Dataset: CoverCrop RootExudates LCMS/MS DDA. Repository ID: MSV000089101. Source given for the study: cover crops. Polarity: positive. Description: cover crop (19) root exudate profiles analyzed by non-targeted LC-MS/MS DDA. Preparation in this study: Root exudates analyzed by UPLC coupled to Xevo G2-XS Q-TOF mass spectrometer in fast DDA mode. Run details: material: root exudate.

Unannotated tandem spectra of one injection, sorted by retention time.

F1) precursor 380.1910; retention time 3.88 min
101.0692 | 12; 120.0809 | 16; 142.1246 | 11; 143.1201 | 13; 143.1325 | 13; 158.1021 | 10; 166.0891 | 16; 187.1451 | 100; 221.1303 | 38; 362.9454 | 10

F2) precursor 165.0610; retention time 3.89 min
67.0552 | 56; 77.0400 | 63; 93.0455 | 51; 106.0695 | 57; 108.0583 | 100; 117.0706 | 50; 121.0302 | 55; 121.0650 | 71; 131.0476 | 48; 132.0564 | 50

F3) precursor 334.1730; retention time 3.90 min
91.0533 | 62; 119.0829 | 59; 136.0633 | 48; 147.0866 | 53; 163.0862 | 58; 191.1502 | 46; 235.1461 | 100; 252.1344 | 69; 316.1972 | 64; 334.1729 | 45

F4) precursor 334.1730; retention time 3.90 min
107.0862 | 73; 136.0648 | 59; 146.0934 | 57; 188.1051 | 63; 211.1632 | 72; 215.1178 | 58; 234.1234 | 81; 275.0871 | 70; 298.1811 | 100; 316.2263 | 65

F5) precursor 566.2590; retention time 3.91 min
216.1201 | 45; 217.1338 | 36; 324.1476 | 92; 342.1583 | 100; 360.1625 | 68; 420.2295 | 72; 432.0378 | 37; 477.0303 | 74; 506.2233 | 46; 506.2414 | 40

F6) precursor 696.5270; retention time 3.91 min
292.1317 | 10; 383.1028 | 69; 383.1204 | 100; 384.1197 | 55; 384.6721 | 14; 534.7571 | 13; 543.9287 | 22; 566.4457 | 18; 649.3873 | 13; 679.1896 | 12

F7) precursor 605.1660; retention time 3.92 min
203.0578 | 37; 247.0617 | 28; 395.6836 | 25; 417.2611 | 27; 422.4411 | 28; 480.3222 | 37; 539.8466 | 33; 574.1186 | 24; 588.3198 | 26; 605.1711 | 100

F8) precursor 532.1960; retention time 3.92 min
130.0954 | 21; 145.0458 | 24; 225.0753 | 100; 226.0912 | 22; 295.1254 | 29; 319.0816 | 36; 365.1832 | 22; 411.1072 | 60; 411.1222 | 42; 473.1476 | 37

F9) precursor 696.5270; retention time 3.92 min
118.0927 | 13; 268.0874 | 16; 311.0649 | 13; 343.0758 | 13; 355.1139 | 13; 383.1119 | 100; 383.1294 | 33; 384.1132 | 21; 384.1296 | 15; 391.0626 | 14

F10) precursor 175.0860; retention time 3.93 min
70.0624 | 19; 91.0533 | 30; 131.0720 | 17; 134.0993 | 21; 146.0286 | 22; 146.0916 | 70; 146.0997 | 78; 160.1118 | 100; 160.1246 | 26; 161.1280 | 38

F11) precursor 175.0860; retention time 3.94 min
70.0644 | 24; 115.0571 | 37; 119.0880 | 38; 133.0575 | 23; 134.0922 | 27; 146.0962 | 96; 146.1056 | 33; 160.1069 | 100; 160.1171 | 96; 161.1185 | 41

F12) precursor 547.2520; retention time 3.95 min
128.1173 | 33; 129.1092 | 35; 166.1037 | 24; 205.0503 | 56; 205.0601 | 27; 207.0690 | 100; 254.0595 | 22; 291.1064 | 22; 404.0513 | 21; 413.0889 | 25

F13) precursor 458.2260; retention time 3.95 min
185.1632 | 37; 199.1784 | 35; 199.1888 | 38; 201.0633 | 25; 214.1266 | 100; 263.1243 | 28; 296.2032 | 67; 325.1451 | 26; 376.1805 | 86; 377.1842 | 33

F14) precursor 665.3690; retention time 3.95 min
155.0827 | 6; 358.1987 | 7; 455.2526 | 100; 456.2553 | 19; 665.3788 | 10

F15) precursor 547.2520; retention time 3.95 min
166.1022 | 33; 205.0504 | 53; 207.0608 | 100; 207.0723 | 88; 207.0841 | 38; 310.9642 | 43; 318.0505 | 37; 386.1038 | 32; 434.1377 | 51; 530.2532 | 59

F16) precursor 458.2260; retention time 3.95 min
214.1321 | 38; 228.1381 | 21; 252.1060 | 20; 296.2017 | 100; 372.1459 | 22; 376.1630 | 39; 376.1822 | 100; 376.1967 | 23; 377.1684 | 19; 377.1893 | 20

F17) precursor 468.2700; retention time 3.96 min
114.0924 | 8; 145.0567 | 8; 206.1599 | 15; 207.1594 | 7; 210.1213 | 9; 286.0971 | 7; 288.2307 | 100; 289.2320 | 8; 393.1972 | 7; 468.2766 | 16

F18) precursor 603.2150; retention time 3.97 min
143.1272 | 54; 154.0661 | 50; 175.1328 | 63; 201.0966 | 65; 230.1216 | 50; 245.1127 | 50; 275.0693 | 50; 330.1819 | 50; 399.6893 | 100; 585.2430 | 55

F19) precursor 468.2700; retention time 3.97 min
114.0925 | 18; 127.0837 | 15; 147.0686 | 18; 188.1530 | 11; 270.2284 | 13; 288.2311 | 100; 289.2371 | 34; 319.1640 | 13; 338.1766 | 15; 452.2447 | 11

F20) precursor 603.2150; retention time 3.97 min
166.0886 | 40; 175.1236 | 100; 232.1246 | 48; 356.6854 | 51; 372.1424 | 50; 406.0105 | 37; 517.2515 | 48; 520.2411 | 98; 568.2458 | 43; 587.8265 | 37

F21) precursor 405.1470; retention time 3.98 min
147.0908 | 31; 207.0648 | 55; 222.0741 | 42; 275.1080 | 43; 347.1298 | 37; 347.1714 | 100; 358.1658 | 33; 388.2367 | 31; 389.2315 | 49; 405.1456 | 57

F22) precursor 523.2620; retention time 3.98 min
160.1204 | 60; 161.0554 | 42; 177.0648 | 42; 197.1264 | 43; 201.0988 | 92; 213.1228 | 100; 280.1194 | 44; 293.1445 | 42; 342.3076 | 60; 460.0284 | 56

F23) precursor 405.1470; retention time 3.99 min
84.0881 | 82; 97.1055 | 95; 157.0186 | 59; 165.0958 | 96; 167.1100 | 71; 208.0763 | 61; 214.1313 | 58; 237.1265 | 59; 347.1714 | 92; 361.1440 | 100

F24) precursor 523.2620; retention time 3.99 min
111.0905 | 88; 140.0913 | 73; 166.0825 | 87; 174.0881 | 93; 175.0692 | 95; 213.1233 | 83; 215.1443 | 70; 304.1593 | 69; 361.3212 | 69; 505.2792 | 100

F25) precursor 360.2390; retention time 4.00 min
100.1104 | 33; 111.0836 | 23; 121.0664 | 100; 136.0633 | 30; 139.0730 | 75; 183.1008 | 71; 276.1294 | 26; 283.1805 | 23; 303.1393 | 87; 315.1674 | 24

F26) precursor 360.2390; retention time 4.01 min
83.0874 | 37; 121.0670 | 100; 122.0612 | 40; 131.0907 | 37; 136.0684 | 53; 159.0999 | 36; 261.1456 | 36; 303.1409 | 40; 303.1536 | 86; 360.2336 | 39

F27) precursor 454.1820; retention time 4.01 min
70.0653 | 16; 84.0889 | 11; 110.0613 | 100; 127.0419 | 13; 225.0804 | 14; 245.1521 | 12; 272.0840 | 16; 273.0815 | 16; 358.1888 | 14; 423.1151 | 14

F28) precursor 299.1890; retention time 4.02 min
100.1092 | 18; 114.0924 | 100; 123.0824 | 13; 129.0723 | 15; 141.1152 | 48; 148.1300 | 14; 194.0574 | 75; 194.0741 | 18; 195.0687 | 14; 211.1382 | 19

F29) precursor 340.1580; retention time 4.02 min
100.1136 | 13; 146.0663 | 51; 214.1243 | 28; 240.1009 | 15; 243.0039 | 25; 258.1133 | 100; 258.1301 | 18; 259.1188 | 20; 277.0993 | 17; 295.1906 | 17

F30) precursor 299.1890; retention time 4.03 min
100.1119 | 23; 114.0867 | 41; 114.0933 | 64; 115.0959 | 24; 131.1215 | 29; 140.0533 | 22; 144.0825 | 22; 182.1505 | 20; 194.0608 | 100; 194.0706 | 33

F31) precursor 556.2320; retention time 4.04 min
229.1516 | 54; 231.0983 | 50; 313.1616 | 51; 344.1906 | 56; 356.1419 | 52; 358.0769 | 79; 358.1001 | 61; 359.0982 | 100; 410.2146 | 44; 472.2204 | 71

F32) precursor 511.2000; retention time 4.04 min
73.0872 | 75; 160.0910 | 63; 187.0703 | 99; 220.0994 | 67; 245.0622 | 68; 249.0752 | 62; 308.1151 | 99; 323.1679 | 68; 379.1165 | 65; 393.2032 | 100

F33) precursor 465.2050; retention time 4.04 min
87.1038 | 82; 114.0955 | 60; 146.0622 | 100; 192.0742 | 62; 201.1180 | 58; 251.1409 | 60; 265.1577 | 92; 329.6902 | 82; 333.1749 | 66; 447.2676 | 73

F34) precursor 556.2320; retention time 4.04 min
170.0901 | 39; 251.0886 | 51; 287.1046 | 32; 325.1272 | 51; 343.1388 | 66; 358.0905 | 100; 359.1084 | 37; 359.1403 | 36; 386.2019 | 46; 414.1526 | 35

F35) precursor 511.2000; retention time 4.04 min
177.0660 | 42; 223.1898 | 40; 319.1203 | 43; 321.1067 | 34; 365.1585 | 42; 378.0871 | 38; 420.1936 | 46; 451.2211 | 45; 494.1092 | 61; 511.1981 | 100

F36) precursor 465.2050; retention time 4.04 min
143.1182 | 100; 145.0827 | 59; 163.0993 | 57; 171.1167 | 59; 173.1284 | 87; 237.1112 | 51; 291.0851 | 66; 318.0902 | 58; 319.0940 | 56; 319.1349 | 86

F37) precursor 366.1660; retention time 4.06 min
109.0278 | 19; 120.0809 | 18; 129.0771 | 21; 147.0589 | 15; 173.1294 | 100; 218.0797 | 15; 223.0984 | 15; 279.1646 | 16; 327.1364 | 19; 349.1705 | 16

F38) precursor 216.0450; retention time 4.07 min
103.0566 | 14; 128.0645 | 21; 142.0522 | 39; 143.0600 | 49; 157.0650 | 100; 170.0680 | 11; 172.0799 | 17; 173.0595 | 14; 185.0598 | 82; 185.0681 | 24

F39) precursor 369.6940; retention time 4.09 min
70.0663 | 55; 86.0601 | 60; 142.0550 | 43; 169.1329 | 58; 185.1291 | 56; 197.1275 | 38; 211.1101 | 45; 211.1446 | 100; 292.2055 | 59; 310.2155 | 48

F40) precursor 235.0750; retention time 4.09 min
91.0519 | 28; 91.0627 | 23; 103.0566 | 33; 118.0748 | 16; 120.0806 | 73; 120.0879 | 16; 121.0893 | 20; 130.0637 | 100; 144.0837 | 47; 161.1079 | 17

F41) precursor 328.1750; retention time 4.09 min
123.0773 | 67; 123.0875 | 100; 130.0878 | 50; 144.0912 | 16; 181.1254 | 23; 200.1116 | 25; 203.0803 | 25; 246.0742 | 20; 246.1158 | 16; 311.1878 | 16

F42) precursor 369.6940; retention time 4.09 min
70.0645 | 100; 86.0604 | 63; 120.0697 | 71; 169.1360 | 91; 183.1520 | 69; 185.1273 | 55; 197.1277 | 50; 211.1412 | 81; 211.1537 | 68; 310.2118 | 79

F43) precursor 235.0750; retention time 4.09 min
91.0554 | 44; 91.0624 | 33; 103.0564 | 37; 120.0781 | 66; 120.0856 | 52; 121.0938 | 27; 130.0661 | 100; 130.0767 | 24; 144.0816 | 94; 176.0976 | 25

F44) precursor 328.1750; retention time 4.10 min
112.1134 | 16; 123.0808 | 100; 130.0846 | 17; 130.0943 | 16; 145.0744 | 10; 169.0808 | 21; 181.1359 | 18; 182.1653 | 13; 200.1066 | 18; 246.1116 | 10

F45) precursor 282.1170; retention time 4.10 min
83.0862 | 14; 112.1133 | 11; 140.1431 | 7; 166.1583 | 15; 182.0622 | 19; 200.0706 | 100; 200.0834 | 19; 201.0713 | 8; 224.2006 | 29; 264.2339 | 39

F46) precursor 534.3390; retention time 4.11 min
247.1765 | 41; 277.1016 | 37; 345.1409 | 51; 354.1989 | 91; 354.2145 | 90; 355.2131 | 73; 372.2275 | 100; 434.2053 | 97; 475.1621 | 60; 491.3809 | 42

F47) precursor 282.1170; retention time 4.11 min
83.0878 | 13; 122.0996 | 14; 125.0955 | 24; 140.1427 | 22; 166.1610 | 42; 182.0601 | 32; 200.0707 | 100; 208.1733 | 13; 224.2009 | 81; 264.2338 | 83

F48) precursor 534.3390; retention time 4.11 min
139.0808 | 41; 160.0800 | 50; 162.0972 | 46; 183.1066 | 36; 251.0872 | 56; 354.2058 | 100; 394.1913 | 41; 499.0825 | 40; 517.2145 | 35; 517.2498 | 38

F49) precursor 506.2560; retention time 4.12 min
86.1040 | 31; 130.0488 | 39; 130.0649 | 55; 309.0897 | 100; 327.0904 | 46; 327.1075 | 25; 378.2470 | 25; 418.6502 | 40; 427.1910 | 41; 446.1906 | 25

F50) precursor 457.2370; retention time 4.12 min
116.0698 | 24; 163.1250 | 9; 201.1245 | 100; 202.1286 | 8; 228.1566 | 9; 229.1236 | 36; 229.1558 | 22; 333.1007 | 12; 381.1443 | 8; 457.2437 | 13

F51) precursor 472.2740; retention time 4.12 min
100.0761 | 53; 210.1476 | 55; 228.1571 | 63; 243.1318 | 54; 245.1937 | 53; 259.1018 | 41; 297.1334 | 100; 310.2330 | 38; 337.2176 | 56; 341.2470 | 70

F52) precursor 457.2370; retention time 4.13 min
86.0981 | 14; 116.0673 | 13; 116.0755 | 18; 200.1370 | 11; 201.1268 | 100; 214.1203 | 8; 228.1417 | 8; 229.1240 | 27; 229.1539 | 11; 381.1349 | 21

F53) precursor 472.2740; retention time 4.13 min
86.0968 | 73; 201.1216 | 59; 210.1479 | 63; 228.1602 | 57; 297.1180 | 70; 297.1344 | 100; 309.2198 | 58; 327.2364 | 61; 339.1524 | 88; 341.2423 | 63

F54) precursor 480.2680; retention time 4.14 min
110.0643 | 59; 138.0908 | 61; 175.1190 | 45; 183.1000 | 60; 282.1350 | 48; 342.0995 | 69; 398.1227 | 65; 410.2636 | 45; 463.2595 | 100; 480.2681 | 77

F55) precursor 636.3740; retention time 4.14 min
137.1187 | 60; 183.0852 | 52; 207.0654 | 81; 380.1078 | 63; 382.1522 | 64; 430.0440 | 66; 445.1326 | 64; 455.6955 | 100; 504.2414 | 85; 524.5454 | 57

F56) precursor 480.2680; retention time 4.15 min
144.1027 | 66; 192.0685 | 35; 200.0415 | 55; 269.0894 | 37; 282.1449 | 39; 320.1408 | 49; 358.2484 | 38; 363.2521 | 42; 437.2455 | 44; 480.2700 | 100

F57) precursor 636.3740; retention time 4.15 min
218.1634 | 42; 345.1085 | 56; 361.1620 | 50; 379.1614 | 64; 393.1840 | 60; 418.2262 | 45; 487.2631 | 48; 518.2206 | 91; 577.2267 | 53; 618.2629 | 100

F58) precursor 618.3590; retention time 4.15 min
171.1009 | 56; 281.1120 | 46; 311.1488 | 86; 318.1140 | 68; 348.2506 | 70; 368.1916 | 100; 421.1797 | 48; 516.2076 | 62; 566.1782 | 70; 578.7250 | 56

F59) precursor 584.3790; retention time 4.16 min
104.1072 | 40; 437.6515 | 43; 451.1089 | 36; 467.3341 | 31; 469.1326 | 49; 531.5719 | 34; 549.1729 | 33; 566.3876 | 100; 567.3860 | 40; 584.3864 | 66

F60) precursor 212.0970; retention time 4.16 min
84.0448 | 17; 85.0300 | 22; 85.0353 | 17; 128.0633 | 23; 130.0468 | 100; 130.0574 | 39; 131.0587 | 18; 170.0722 | 36; 183.0803 | 18; 198.0763 | 19

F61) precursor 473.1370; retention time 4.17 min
243.1340 | 15; 266.1496 | 20; 297.1346 | 100; 298.1333 | 35; 324.0684 | 13; 334.1474 | 26; 339.1449 | 15; 339.1554 | 13; 344.1474 | 12; 411.1018 | 23

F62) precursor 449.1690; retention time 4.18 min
130.0658 | 14; 143.0940 | 17; 212.1304 | 14; 261.1331 | 14; 287.0632 | 32; 288.1093 | 100; 289.1092 | 21; 362.9261 | 18; 390.1743 | 14; 391.1896 | 17

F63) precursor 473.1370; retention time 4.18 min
86.0973 | 10; 243.1325 | 14; 263.0962 | 11; 265.1468 | 12; 268.1720 | 10; 280.1957 | 9; 293.1420 | 18; 297.1313 | 100; 297.1518 | 23; 359.1787 | 15

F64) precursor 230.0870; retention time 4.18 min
115.0568 | 4; 156.0681 | 7; 198.0932 | 100; 199.0953 | 16

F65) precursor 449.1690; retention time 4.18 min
130.0901 | 15; 139.0804 | 16; 261.1402 | 19; 275.1069 | 16; 286.0419 | 20; 287.0558 | 45; 288.1093 | 100; 288.1276 | 15; 380.9489 | 23; 391.1876 | 17

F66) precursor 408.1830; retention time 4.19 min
120.0830 | 100; 136.0705 | 46; 136.0828 | 62; 318.2210 | 48; 336.2276 | 47; 337.2190 | 47; 346.0907 | 55; 365.1230 | 47; 390.2448 | 48; 408.1837 | 46

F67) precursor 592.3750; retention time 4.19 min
104.1113 | 62; 169.1275 | 66; 223.0996 | 75; 231.1858 | 100; 258.1499 | 72; 363.1233 | 56; 397.1995 | 73; 399.1539 | 60; 525.2877 | 61; 534.1847 | 59

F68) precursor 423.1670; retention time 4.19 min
149.0184 | 24; 166.0856 | 75; 199.9966 | 30; 209.1195 | 27; 217.0854 | 43; 225.0769 | 19; 250.1179 | 21; 260.1266 | 100; 305.9890 | 34; 364.1276 | 43

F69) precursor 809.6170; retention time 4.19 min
160.0738 | 3; 302.1406 | 3; 439.1387 | 5; 479.6711 | 8; 513.2242 | 5; 698.8513 | 3; 751.2175 | 3; 787.2751 | 4; 792.9381 | 3; 809.6242 | 100

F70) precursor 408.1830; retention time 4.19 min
120.0807 | 100; 132.1019 | 34; 211.0293 | 33; 275.0572 | 48; 336.1277 | 67; 337.2163 | 53; 349.1623 | 51; 365.1295 | 32; 391.2220 | 36; 408.1813 | 33

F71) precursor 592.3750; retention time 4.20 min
217.0677 | 65; 276.0643 | 65; 284.0584 | 68; 292.1720 | 64; 430.1450 | 72; 432.1490 | 89; 451.5395 | 73; 470.7539 | 62; 483.3103 | 100; 574.2579 | 78

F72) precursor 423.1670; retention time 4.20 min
166.0857 | 45; 166.0973 | 15; 189.0903 | 14; 217.0821 | 20; 217.0912 | 30; 228.1013 | 18; 229.1118 | 15; 260.1267 | 100; 261.1366 | 19; 364.1263 | 31

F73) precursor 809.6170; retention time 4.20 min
285.1408 | 4; 302.1363 | 5; 523.1567 | 6; 533.9586 | 17; 674.9825 | 4; 675.3171 | 4; 710.2396 | 4; 783.3229 | 8; 803.6914 | 5; 809.6229 | 100

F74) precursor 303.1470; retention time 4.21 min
109.1075 | 48; 129.9781 | 43; 170.1186 | 34; 175.1248 | 78; 205.1378 | 100; 221.9911 | 41; 236.0018 | 65; 245.0867 | 37; 263.1307 | 39; 268.2160 | 39

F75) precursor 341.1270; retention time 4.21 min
123.0823 | 51; 157.0623 | 51; 162.8777 | 77; 164.0283 | 77; 171.0702 | 47; 197.0788 | 92; 200.0730 | 100; 253.1351 | 62; 283.1514 | 46; 313.2070 | 50

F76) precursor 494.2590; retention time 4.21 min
152.0598 | 65; 152.0713 | 60; 189.1739 | 40; 243.1574 | 44; 332.1399 | 47; 333.0846 | 68; 333.1031 | 59; 365.1714 | 41; 380.2515 | 100; 463.3409 | 43

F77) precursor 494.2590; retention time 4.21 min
149.0742 | 45; 176.0796 | 51; 327.1972 | 69; 332.1052 | 58; 333.1045 | 100; 334.1178 | 50; 435.2613 | 57; 447.3040 | 44; 476.2657 | 44; 494.2541 | 56

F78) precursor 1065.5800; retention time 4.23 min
371.1950 | 45; 439.2716 | 34; 530.2255 | 37; 784.7795 | 38; 831.4316 | 40; 842.2498 | 47; 869.4357 | 35; 883.3682 | 37; 904.1439 | 33; 961.8983 | 100

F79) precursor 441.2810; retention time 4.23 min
86.0956 | 15; 120.0805 | 26; 120.0880 | 36; 183.1498 | 89; 184.1466 | 20; 184.1588 | 20; 185.1666 | 16; 211.1460 | 100; 227.1764 | 15; 342.1163 | 15

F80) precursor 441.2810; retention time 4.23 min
70.0635 | 14; 70.0685 | 12; 86.0958 | 27; 116.0711 | 16; 183.1498 | 100; 184.1579 | 16; 199.1801 | 17; 211.1443 | 82; 231.1710 | 29; 324.2314 | 14

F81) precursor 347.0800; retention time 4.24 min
99.0156 | 36; 137.1009 | 18; 139.0856 | 100; 157.1086 | 18; 196.0919 | 54; 248.1317 | 24; 259.1351 | 20; 267.1334 | 37; 277.1405 | 17; 311.0921 | 23

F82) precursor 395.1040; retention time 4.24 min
127.0716 | 45; 127.0780 | 100; 165.0925 | 46; 223.9955 | 52; 236.1130 | 49; 240.0061 | 67; 241.1680 | 46; 247.0823 | 60; 283.9963 | 62; 378.1807 | 53

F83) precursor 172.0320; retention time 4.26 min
90.0418 | 19; 90.0561 | 23; 115.0601 | 19; 116.0490 | 28; 117.0560 | 100; 117.0630 | 66; 129.0723 | 17; 145.0477 | 22; 145.0546 | 64; 146.0636 | 18

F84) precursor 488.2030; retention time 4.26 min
202.1201 | 29; 231.1416 | 63; 326.1068 | 22; 328.0635 | 48; 328.2118 | 25; 362.8390 | 28; 411.1453 | 100; 412.1444 | 55; 430.2022 | 22; 432.1817 | 24

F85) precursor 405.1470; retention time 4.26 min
144.0497 | 24; 201.0704 | 21; 215.0892 | 22; 225.1368 | 23; 259.1044 | 21; 259.1533 | 24; 316.1000 | 22; 345.1078 | 28; 347.1649 | 100; 347.1817 | 58

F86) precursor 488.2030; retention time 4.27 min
96.0836 | 48; 130.0637 | 30; 149.0624 | 29; 160.0838 | 25; 231.1352 | 45; 279.9247 | 29; 328.0632 | 50; 343.2524 | 40; 411.1497 | 100; 440.2994 | 37

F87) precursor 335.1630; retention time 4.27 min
114.0986 | 11; 128.0491 | 10; 128.0742 | 7; 146.0614 | 100; 188.0732 | 11; 193.0034 | 8; 215.0542 | 18; 216.0616 | 7; 217.9979 | 8; 236.9987 | 9

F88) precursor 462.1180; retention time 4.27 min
106.0275 | 65; 124.0371 | 60; 124.0429 | 75; 151.0780 | 34; 151.0862 | 26; 153.0582 | 43; 177.0553 | 100; 268.0804 | 82; 277.2414 | 21; 358.0257 | 47

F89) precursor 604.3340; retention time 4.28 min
89.0625 | 50; 133.0863 | 100; 155.0596 | 24; 177.1100 | 41; 261.1394 | 52; 287.1570 | 35; 587.3369 | 61; 588.3259 | 43; 588.3556 | 39; 604.3397 | 39

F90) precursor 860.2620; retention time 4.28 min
181.0853 | 17; 207.0659 | 69; 208.0690 | 18; 250.0703 | 19; 268.0826 | 100; 269.0855 | 14; 369.1230 | 29; 474.1389 | 81; 474.1621 | 19; 636.2012 | 83

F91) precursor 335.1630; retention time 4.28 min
70.0669 | 10; 128.0468 | 15; 146.0608 | 100; 149.0216 | 8; 177.1067 | 7; 212.9975 | 7; 218.0068 | 7; 236.9992 | 9; 272.1471 | 8; 335.1582 | 7

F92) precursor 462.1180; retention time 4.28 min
106.0378 | 26; 124.0393 | 94; 151.0813 | 51; 175.1158 | 24; 177.0551 | 100; 237.0970 | 40; 268.0754 | 31; 294.1443 | 26; 358.0340 | 25; 444.2566 | 39

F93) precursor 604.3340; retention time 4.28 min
89.0639 | 96; 99.0447 | 41; 104.1159 | 39; 133.0826 | 100; 155.0705 | 61; 261.1369 | 42; 277.2072 | 34; 305.1633 | 50; 587.3161 | 54; 587.3378 | 35

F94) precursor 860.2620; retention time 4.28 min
207.0640 | 97; 268.0807 | 89; 369.1286 | 44; 474.1361 | 100; 474.1540 | 86; 475.1582 | 32; 588.7466 | 21; 636.1983 | 43; 637.2036 | 30; 860.2717 | 46

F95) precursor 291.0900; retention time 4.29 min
114.0941 | 38; 132.0856 | 37; 137.0266 | 29; 154.0884 | 23; 164.1050 | 29; 203.1065 | 100; 230.0699 | 50; 245.1108 | 31; 245.1184 | 38; 247.1344 | 41

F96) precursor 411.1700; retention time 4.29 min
114.0969 | 88; 117.0787 | 65; 149.0242 | 97; 175.0380 | 65; 175.0454 | 100; 203.0594 | 86; 207.0711 | 91; 241.1367 | 65; 305.1474 | 67; 323.0877 | 66

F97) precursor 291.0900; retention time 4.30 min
123.0805 | 35; 129.0754 | 34; 157.0959 | 23; 160.0802 | 30; 164.1050 | 67; 164.1144 | 58; 203.1057 | 100; 209.0766 | 38; 238.1620 | 26; 245.1142 | 78

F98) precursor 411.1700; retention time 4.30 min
123.0571 | 35; 191.1217 | 32; 207.0624 | 55; 219.1173 | 31; 225.1338 | 33; 230.0158 | 48; 307.0630 | 32; 325.2083 | 35; 393.1904 | 41; 411.1675 | 100

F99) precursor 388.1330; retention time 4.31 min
85.0283 | 52; 87.0059 | 28; 97.0289 | 24; 99.0495 | 39; 105.0202 | 32; 109.0290 | 26; 127.0407 | 100; 129.0251 | 19; 145.0478 | 19; 159.0267 | 21

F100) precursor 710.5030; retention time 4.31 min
207.0770 | 18; 429.0505 | 100; 429.0721 | 20; 487.0967 | 62; 496.6823 | 18; 578.3906 | 18; 692.5214 | 53; 693.4818 | 94; 693.5070 | 38; 694.4944 | 35

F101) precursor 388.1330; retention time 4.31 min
85.0287 | 71; 85.0360 | 48; 87.0065 | 56; 105.0162 | 47; 105.0233 | 78; 109.0297 | 63; 127.0383 | 100; 127.0468 | 61; 159.0290 | 42; 388.1342 | 41

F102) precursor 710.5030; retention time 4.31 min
357.2905 | 35; 397.1411 | 23; 470.3663 | 38; 559.7415 | 26; 580.4123 | 26; 652.5929 | 35; 693.5019 | 100; 693.5455 | 23; 694.4959 | 26; 699.7003 | 29

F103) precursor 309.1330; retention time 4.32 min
105.0709 | 14; 112.1154 | 11; 122.0958 | 11; 181.0797 | 100; 181.0904 | 18; 182.0864 | 20; 191.0637 | 20; 209.0750 | 54; 227.0838 | 44; 227.0940 | 18

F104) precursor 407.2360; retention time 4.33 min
169.1322 | 8; 174.0630 | 7; 183.1502 | 13; 184.1582 | 9; 211.1408 | 8; 211.1525 | 14; 264.2061 | 28; 264.2216 | 12; 292.2025 | 100; 298.0821 | 9

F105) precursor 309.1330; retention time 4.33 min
181.0810 | 100; 181.0889 | 32; 182.0909 | 17; 191.0674 | 17; 209.0578 | 8; 209.0746 | 35; 209.0824 | 14; 210.0798 | 11; 227.0856 | 20; 251.0885 | 8

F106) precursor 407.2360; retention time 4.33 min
137.0664 | 6; 169.1276 | 7; 169.1383 | 8; 183.1540 | 14; 211.1494 | 8; 264.2054 | 14; 292.2039 | 100; 293.2065 | 18; 326.1678 | 8; 389.1880 | 6

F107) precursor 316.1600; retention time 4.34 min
141.0768 | 16; 147.0897 | 7; 159.0828 | 6; 176.1440 | 17; 241.1275 | 7; 256.1762 | 6; 270.1864 | 100; 271.1893 | 6; 301.1682 | 14; 301.1870 | 7

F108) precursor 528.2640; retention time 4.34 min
114.0597 | 52; 174.0770 | 19; 211.1744 | 19; 229.1531 | 100; 229.1662 | 85; 300.1068 | 56; 318.1127 | 33; 318.1260 | 20; 379.1414 | 21; 528.2686 | 45

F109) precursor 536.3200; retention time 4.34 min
116.0735 | 12; 121.0901 | 7; 156.0794 | 8; 183.1507 | 6; 213.1245 | 100; 308.2033 | 5; 390.1746 | 6; 421.2979 | 5; 492.2876 | 8; 519.0946 | 6

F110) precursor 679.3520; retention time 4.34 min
231.1302 | 19; 302.7230 | 28; 313.1710 | 20; 328.1877 | 37; 431.7661 | 66; 481.3056 | 100; 481.8142 | 34; 541.0995 | 23; 547.3278 | 21; 635.4467 | 29

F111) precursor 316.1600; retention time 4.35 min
120.0822 | 19; 133.0864 | 12; 151.1134 | 10; 176.1501 | 16; 212.0699 | 10; 241.1279 | 17; 243.1443 | 12; 270.1861 | 100; 299.1425 | 11; 301.1684 | 20

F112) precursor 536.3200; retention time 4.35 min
116.0708 | 5; 211.1456 | 12; 213.1253 | 100; 214.1279 | 7; 262.1488 | 6; 326.2139 | 5; 375.1137 | 4; 514.2458 | 5; 536.3176 | 12

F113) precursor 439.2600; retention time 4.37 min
70.0677 | 10; 116.0699 | 27; 183.1516 | 45; 211.1432 | 100; 226.0916 | 11; 357.0194 | 51; 357.0444 | 10; 358.0181 | 20; 358.0323 | 22; 439.2632 | 11

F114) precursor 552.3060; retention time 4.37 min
128.0751 | 49; 174.0621 | 52; 183.1526 | 59; 211.1432 | 77; 301.1686 | 73; 406.1663 | 50; 437.2733 | 100; 439.2515 | 73; 505.1564 | 82; 536.1735 | 63

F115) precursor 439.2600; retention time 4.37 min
70.0669 | 18; 86.0962 | 14; 116.0690 | 11; 183.1510 | 100; 211.1441 | 92; 211.1582 | 12; 229.1529 | 19; 357.0179 | 75; 358.0277 | 22; 439.2567 | 15

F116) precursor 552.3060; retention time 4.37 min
193.0633 | 56; 201.0480 | 33; 209.1745 | 32; 316.1419 | 42; 360.0931 | 31; 366.1450 | 32; 394.1611 | 36; 534.2516 | 47; 535.1847 | 37; 552.3059 | 100

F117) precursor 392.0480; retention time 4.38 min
127.0882 | 49; 166.1234 | 48; 224.0978 | 70; 233.1422 | 55; 239.1485 | 51; 252.1185 | 78; 281.1170 | 66; 302.2133 | 60; 365.1372 | 79; 375.2347 | 100

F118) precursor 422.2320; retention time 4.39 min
98.1006 | 70; 180.1099 | 69; 189.1246 | 83; 299.1143 | 83; 317.1036 | 62; 347.1897 | 78; 362.0844 | 61; 376.2572 | 72; 404.2634 | 66; 405.2397 | 100
